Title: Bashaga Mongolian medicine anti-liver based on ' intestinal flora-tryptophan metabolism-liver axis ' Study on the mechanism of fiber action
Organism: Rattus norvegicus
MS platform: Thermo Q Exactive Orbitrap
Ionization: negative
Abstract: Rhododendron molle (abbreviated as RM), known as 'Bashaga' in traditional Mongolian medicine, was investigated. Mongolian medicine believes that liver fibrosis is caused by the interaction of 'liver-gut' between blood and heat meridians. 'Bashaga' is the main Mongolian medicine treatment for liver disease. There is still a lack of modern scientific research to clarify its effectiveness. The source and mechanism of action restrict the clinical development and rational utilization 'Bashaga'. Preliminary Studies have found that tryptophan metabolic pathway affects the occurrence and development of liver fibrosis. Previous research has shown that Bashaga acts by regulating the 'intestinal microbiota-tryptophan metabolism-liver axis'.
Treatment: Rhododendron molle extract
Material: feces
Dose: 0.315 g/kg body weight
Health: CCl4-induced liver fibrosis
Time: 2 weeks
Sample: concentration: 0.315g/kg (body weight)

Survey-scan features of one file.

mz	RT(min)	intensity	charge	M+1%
538.128	9.11	2.9e5	-	-
494.189	9.11	2.9e5	-	-
601.410	9.11	2.4e5	-	-
517.056	9.11	2.0e5	1	19
515.060	9.11	1.3e5	-	-
399.286	9.11	1.3e5	-	-
537.289	9.11	6.7e4	-	-
323.259	9.11	5.4e4	-	-
295.228	9.15	4.6e5	1	21
459.348	9.15	4.6e5	1	31
459.312	9.15	3.2e5	1	28
504.296	9.15	2.5e5	-	-
504.218	9.15	2.2e5	-	-
489.358	9.15	1.8e5	-	-
521.293	9.15	1.6e5	1	32
155.864	9.15	1.3e5	-	-
464.346	9.15	4.5e4	-	-
337.200	9.18	2.3e5	-	-
543.369	9.18	2.2e5	-	-
533.384	9.18	9.5e4	-	-
435.348	9.18	7.8e4	-	-
609.473	9.18	4.0e4	-	-
112.984	9.22	3.9e5	-	-
509.384	9.22	1.5e5	-	-
568.362	9.22	9.6e4	-	-
435.233	9.25	5.2e5	1	29
116.920	9.25	4.9e5	-	-
398.176	9.25	4.5e5	-	-
415.179	9.25	4.0e5	-	-
428.186	9.25	3.5e5	1	31
467.172	9.25	3.5e5	1	14
447.189	9.25	3.3e5	1	27
397.189	9.25	3.2e5	-	-
442.295	9.25	3.2e5	1	41
464.093	9.25	3.2e5	-	-
434.152	9.25	3.1e5	-	-
453.301	9.25	3.1e5	-	-
461.327	9.25	3.0e5	-	-
354.187	9.25	3.0e5	-	-
440.186	9.25	2.8e5	-	-
580.333	9.25	2.5e5	1	29
467.158	9.25	1.8e5	-	-
442.166	9.25	1.6e5	-	-
457.296	9.25	1.6e5	-	-
389.155	9.25	1.3e5	-	-
451.143	9.25	1.1e5	-	-
464.179	9.25	1.1e5	-	-
425.266	9.25	1.1e5	-	-
221.081	9.25	1.1e5	-	-
495.369	9.25	1.0e5	-	-
471.272	9.25	9.8e4	-	-
179.841	9.25	8.9e4	-	-
416.173	9.25	8.8e4	-	-
545.114	9.25	8.1e4	-	-
553.316	9.25	7.0e4	-	-
177.844	9.25	6.9e4	-	-
499.355	9.25	6.5e4	-	-
491.374	9.25	5.8e4	-	-
445.332	9.29	6.5e5	-	-
443.316	9.29	4.5e5	1	30
298.239	9.29	3.0e5	-	-
499.109	9.29	2.6e5	-	-
481.170	9.29	1.9e5	-	-
444.181	9.29	1.9e5	1	46
299.273	9.29	1.3e5	-	-
513.319	9.29	1.2e5	-	-
199.850	9.29	1.1e5	-	-
299.398	9.29	1.1e5	-	-
567.096	9.29	1.1e5	-	-
458.295	9.29	8.6e4	-	-
436.150	9.29	8.0e4	-	-
535.158	9.29	7.6e4	-	-
403.179	9.29	7.4e4	-	-
515.176	9.29	6.7e4	-	-
966.574	9.29	6.7e4	1	68
483.165	9.29	6.6e4	-	-
603.426	9.29	6.4e4	-	-
595.289	9.29	4.9e4	-	-
412.343	9.32	4.6e5	-	-
461.363	9.32	4.1e5	1	18
433.295	9.32	3.9e5	1	27
471.347	9.32	3.8e5	1	32
451.327	9.32	3.7e5	-	-
447.311	9.32	3.3e5	-	-
598.299	9.32	3.2e5	1	34
745.434	9.32	2.6e5	1	33
507.368	9.32	2.2e5	1	38
153.867	9.32	1.8e5	-	-
533.257	9.32	1.0e5	-	-
523.305	9.32	8.0e4	-	-
515.337	9.32	6.8e4	-	-
427.285	9.32	6.5e4	-	-
466.280	9.32	6.3e4	-	-
116.931	9.32	6.1e4	-	-
365.269	9.32	5.3e4	-	-
207.102	9.32	4.8e4	-	-
249.997	9.32	4.6e4	-	-
236.817	9.32	4.2e4	-	-
162.913	9.32	4.2e4	-	-
543.278	9.36	5.5e5	1	50
112.984	9.36	4.3e5	-	-
132.899	9.36	4.1e5	-	-
150.888	9.36	3.5e5	-	-
608.188	9.36	2.8e5	1	31
496.328	9.36	2.6e5	-	-
216.880	9.36	2.4e5	-	-
118.898	9.36	2.4e5	-	-
118.926	9.36	2.4e5	-	-
578.246	9.36	2.3e5	-	-
503.209	9.36	1.8e5	-	-
152.885	9.36	1.6e5	-	-
129.935	9.36	1.2e5	-	-
527.304	9.36	1.2e5	1	35
120.895	9.36	1.0e5	-	-
148.969	9.36	9.8e4	-	-
522.390	9.36	8.5e4	-	-
469.308	9.36	8.0e4	-	-
138.889	9.36	7.6e4	-	-
171.946	9.36	6.4e4	-	-
213.883	9.36	5.7e4	-	-
220.872	9.36	5.5e4	-	-
228.904	9.36	5.3e4	-	-
178.839	9.36	4.5e4	-	-
115.924	9.36	4.1e4	-	-
119.898	9.36	4.1e4	-	-
147.962	9.36	4.0e4	-	-
121.943	9.36	4.0e4	-	-
631.525	9.36	3.6e4	-	-
219.946	9.36	3.4e4	-	-
491.210	9.39	5.6e5	-	-
667.421	9.39	2.2e5	1	51
459.273	9.39	2.0e5	-	-
336.254	9.39	1.7e5	-	-
476.262	9.39	1.7e5	1	39
595.236	9.39	1.2e5	-	-
471.311	9.39	7.2e4	-	-
585.415	9.39	7.2e4	-	-
481.256	9.39	6.9e4	-	-
338.859	9.39	6.7e4	-	-
627.483	9.39	6.0e4	-	-
145.930	9.39	4.4e4	-	-
413.268	9.43	3.1e5	1	25
551.343	9.43	2.7e5	1	30
409.296	9.43	2.2e5	-	-
583.457	9.43	2.1e5	-	-
507.315	9.43	2.1e5	1	34
488.155	9.43	1.4e5	-	-
463.215	9.43	1.2e5	-	-
529.320	9.43	1.1e5	-	-
432.320	9.43	1.1e5	-	-
399.267	9.43	9.7e4	-	-
454.304	9.43	7.3e4	-	-
588.347	9.43	6.8e4	-	-
489.194	9.43	6.7e4	-	-
571.328	9.43	5.9e4	-	-
405.301	9.43	5.9e4	-	-
439.285	9.43	5.6e4	-	-
536.403	9.43	4.8e4	-	-
226.830	9.43	3.7e4	-	-
493.353	9.43	3.4e4	-	-
265.056	9.43	3.4e4	-	-
472.833	9.43	3.4e4	-	-
116.920	9.47	5.9e5	-	-
293.248	9.47	2.4e5	1	21
421.332	9.47	1.5e5	1	33
541.316	9.47	9.7e4	-	-
326.903	9.47	9.3e4	-	-
429.333	9.47	8.2e4	-	-
535.309	9.47	8.0e4	-	-
371.226	9.47	7.0e4	-	-
441.231	9.47	6.9e4	-	-
493.263	9.47	6.4e4	-	-
275.906	9.47	5.9e4	-	-
521.384	9.47	4.4e4	-	-
443.247	9.47	3.7e4	-	-
401.270	9.50	6.2e5	1	20
473.327	9.50	3.2e5	1	29
342.114	9.50	2.2e5	1	17
257.212	9.50	2.0e5	-	-
173.925	9.50	1.8e5	-	-
447.348	9.50	1.5e5	-	-
538.323	9.50	1.4e5	-	-
591.319	9.50	1.2e5	-	-
332.085	9.50	7.9e4	-	-
163.896	9.50	7.8e4	-	-
258.916	9.50	6.8e4	-	-
215.868	9.50	5.5e4	-	-
336.859	9.50	5.5e4	-	-
215.001	9.50	4.1e4	-	-
217.865	9.50	4.1e4	-	-
221.842	9.50	3.7e4	-	-
501.320	9.54	1.5e5	1	30
489.322	9.54	1.5e5	-	-
321.243	9.54	9.6e4	-	-
444.311	9.54	8.7e4	-	-
485.327	9.54	8.0e4	-	-
127.869	9.54	4.1e4	-	-
188.932	9.54	3.7e4	-	-
457.332	9.58	3.3e5	1	28
473.363	9.58	3.2e5	1	34
443.174	9.58	2.5e5	-	-
460.082	9.58	2.4e5	-	-
458.085	9.58	2.3e5	-	-
445.174	9.58	2.2e5	-	-
535.400	9.58	1.3e5	-	-
475.379	9.58	9.7e4	-	-
491.295	9.58	7.1e4	-	-
523.347	9.58	6.7e4	-	-
144.942	9.58	4.1e4	-	-
426.171	9.61	5.9e5	1	26
416.142	9.61	4.0e5	1	24
325.275	9.61	2.5e5	1	21
482.146	9.61	1.8e5	-	-
647.362	9.61	1.7e5	1	40
511.342	9.61	1.4e5	-	-
447.312	9.61	1.2e5	-	-
437.327	9.61	9.7e4	-	-
585.352	9.61	7.4e4	-	-
569.257	9.61	5.6e4	-	-
559.400	9.61	5.3e4	-	-
363.215	9.61	5.1e4	-	-
636.349	9.61	5.0e4	-	-
678.506	9.61	4.5e4	-	-
513.319	9.65	4.6e5	1	33
388.307	9.65	2.5e5	-	-
491.338	9.65	2.1e5	1	32
545.257	9.65	1.4e5	-	-
530.309	9.65	1.1e5	-	-
496.328	9.65	1.0e5	-	-
469.310	9.65	8.8e4	-	-
581.307	9.65	8.8e4	-	-
349.275	9.65	8.6e4	-	-
116.923	9.65	5.2e4	-	-
313.111	9.68	2.2e5	-	-
467.314	9.68	2.0e5	-	-
469.257	9.68	1.5e5	1	31
494.333	9.68	1.5e5	-	-
429.301	9.68	1.1e5	1	28
398.089	9.68	9.3e4	-	-
443.316	9.68	7.6e4	-	-
573.416	9.68	6.2e4	-	-
499.309	9.68	5.8e4	-	-
557.314	9.68	5.5e4	-	-
339.215	9.72	6.2e5	1	20
371.153	9.72	3.5e5	-	-
354.150	9.72	2.5e5	-	-
540.294	9.72	2.2e5	-	-
356.205	9.72	1.5e5	-	-
701.374	9.72	1.4e5	-	-
605.442	9.72	1.2e5	1	42
571.400	9.72	8.9e4	-	-
499.268	9.72	6.7e4	-	-
567.332	9.72	6.4e4	-	-
711.417	9.72	5.5e4	-	-
260.916	9.72	4.3e4	-	-
345.245	9.72	4.0e4	-	-
464.314	9.76	5.6e5	1	20
475.343	9.76	5.5e5	1	39
356.281	9.76	1.5e5	-	-
463.343	9.76	1.2e5	-	-
313.275	9.76	9.6e4	-	-
200.851	9.76	3.9e4	-	-
595.385	9.79	3.5e5	1	40
538.323	9.79	3.2e5	-	-
459.312	9.79	2.8e5	1	28
326.270	9.79	1.3e5	-	-
511.304	9.79	1.2e5	-	-
475.327	9.79	1.2e5	-	-
497.294	9.79	1.1e5	-	-
477.358	9.79	9.0e4	1	48
417.301	9.79	7.7e4	-	-
115.923	9.79	4.9e4	-	-
413.306	9.83	5.2e5	1	31
655.338	9.83	2.5e5	-	-
283.228	9.83	1.4e5	-	-
564.338	9.83	1.0e5	-	-
797.557	9.83	9.7e4	1	53
394.890	9.83	8.3e4	-	-
621.399	9.83	8.1e4	-	-
327.290	9.83	7.0e4	-	-
363.910	9.83	3.8e4	-	-
316.779	9.83	3.8e4	-	-
569.384	9.83	3.8e4	-	-
321.210	9.83	3.7e4	-	-
211.914	9.83	3.7e4	-	-
498.344	9.87	2.2e5	1	25
471.325	9.87	8.4e4	-	-
398.213	9.87	6.6e4	-	-
481.353	9.87	6.4e4	-	-
369.210	9.87	5.8e4	-	-
119.906	9.87	5.7e4	-	-
411.880	9.87	5.5e4	-	-
582.305	9.87	5.1e4	-	-
235.843	9.87	4.0e4	-	-
333.135	9.87	3.8e4	-	-
165.893	9.87	3.6e4	-	-
435.312	9.90	1.0e5	-	-
523.400	9.90	6.4e4	-	-
493.263	9.90	5.9e4	-	-
115.915	9.90	5.6e4	-	-
425.283	9.90	5.4e4	-	-
506.340	9.90	4.3e4	-	-
447.348	9.94	4.3e5	1	32
439.246	9.94	1.4e5	1	33
493.353	9.94	4.8e4	-	-
350.125	9.94	4.3e4	-	-
427.283	9.97	5.9e5	1	29
473.288	9.97	5.7e5	1	29
312.254	9.97	5.6e5	-	-
490.278	9.97	4.8e5	-	-
468.297	9.97	3.6e5	-	-
545.218	9.97	1.4e5	-	-
471.273	9.97	1.1e5	-	-
594.377	9.97	9.4e4	-	-
575.254	9.97	5.3e4	-	-
475.379	9.97	3.6e4	-	-
365.231	10.01	3.6e5	-	-
471.348	10.01	2.4e5	1	29
427.296	10.01	2.1e5	1	36
397.168	10.01	2.0e5	-	-
547.325	10.01	1.2e5	-	-
157.930	10.01	4.6e4	-	-
489.267	10.01	3.3e4	-	-
401.142	10.05	5.0e5	-	-
471.311	10.05	5.0e5	1	36
564.314	10.05	3.8e5	1	32
444.311	10.05	3.5e5	1	29
372.258	10.05	3.3e5	1	23
523.304	10.05	1.9e5	1	23
436.192	10.05	1.5e5	-	-
452.187	10.05	1.2e5	-	-
209.918	10.05	8.2e4	-	-
138.889	10.05	7.6e4	-	-
382.296	10.05	7.5e4	-	-
501.321	10.05	7.4e4	-	-
152.885	10.05	7.2e4	-	-
537.295	10.05	5.8e4	-	-
539.299	10.05	4.5e4	-	-
347.259	10.05	4.2e4	-	-
180.839	10.05	3.7e4	-	-
472.183	10.05	3.5e4	-	-
441.301	10.05	3.4e4	-	-
541.352	10.05	3.4e4	-	-
511.345	10.05	3.3e4	-	-
701.431	10.08	4.2e5	-	-
537.320	10.08	3.2e5	1	28
501.343	10.08	2.0e5	-	-
431.316	10.08	1.8e5	1	27
192.928	10.08	1.2e5	-	-
601.269	10.08	7.0e4	-	-
619.278	10.08	6.2e4	-	-
396.891	10.08	6.2e4	-	-
535.273	10.08	4.6e4	-	-
413.881	10.08	4.5e4	-	-
605.478	10.08	4.4e4	-	-
460.352	10.08	3.3e4	-	-
577.359	10.12	3.2e5	-	-
486.268	10.12	3.1e5	-	-
415.285	10.12	1.2e5	-	-
365.140	10.12	7.2e4	-	-
120.895	10.12	6.3e4	-	-
194.923	10.12	5.6e4	-	-
163.912	10.12	5.3e4	-	-
351.290	10.12	4.4e4	-	-
134.888	10.12	3.7e4	-	-
462.120	10.15	4.7e5	1	26
406.145	10.15	4.1e5	1	23
396.116	10.15	4.1e5	-	-
607.458	10.15	3.3e5	1	44
374.270	10.15	2.8e5	1	24
375.148	10.15	1.8e5	-	-
393.137	10.15	1.3e5	-	-
463.288	10.15	1.0e5	-	-
447.311	10.15	9.0e4	-	-
116.924	10.15	8.2e4	-	-
475.343	10.15	7.7e4	-	-
489.231	10.15	6.6e4	-	-
328.904	10.15	5.7e4	-	-
639.483	10.15	5.0e4	-	-
441.231	10.15	4.2e4	-	-
587.431	10.15	3.9e4	-	-
460.339	10.19	4.5e5	1	27
443.349	10.19	3.1e5	-	-
461.327	10.19	2.4e5	1	22
354.150	10.19	2.0e5	-	-
545.391	10.19	1.9e5	-	-
621.437	10.19	1.8e5	1	42
402.322	10.19	1.6e5	-	-
391.306	10.19	1.1e5	-	-
629.439	10.19	6.5e4	1	53
419.314	10.19	5.6e4	-	-
564.437	10.19	3.4e4	-	-
270.778	10.19	3.4e4	-	-
707.382	10.19	3.3e4	-	-
339.215	10.23	6.4e5	1	20
356.205	10.23	3.8e5	-	-
118.926	10.23	2.9e5	-	-
371.153	10.23	2.9e5	-	-
447.348	10.23	1.9e5	-	-
459.348	10.23	1.5e5	-	-
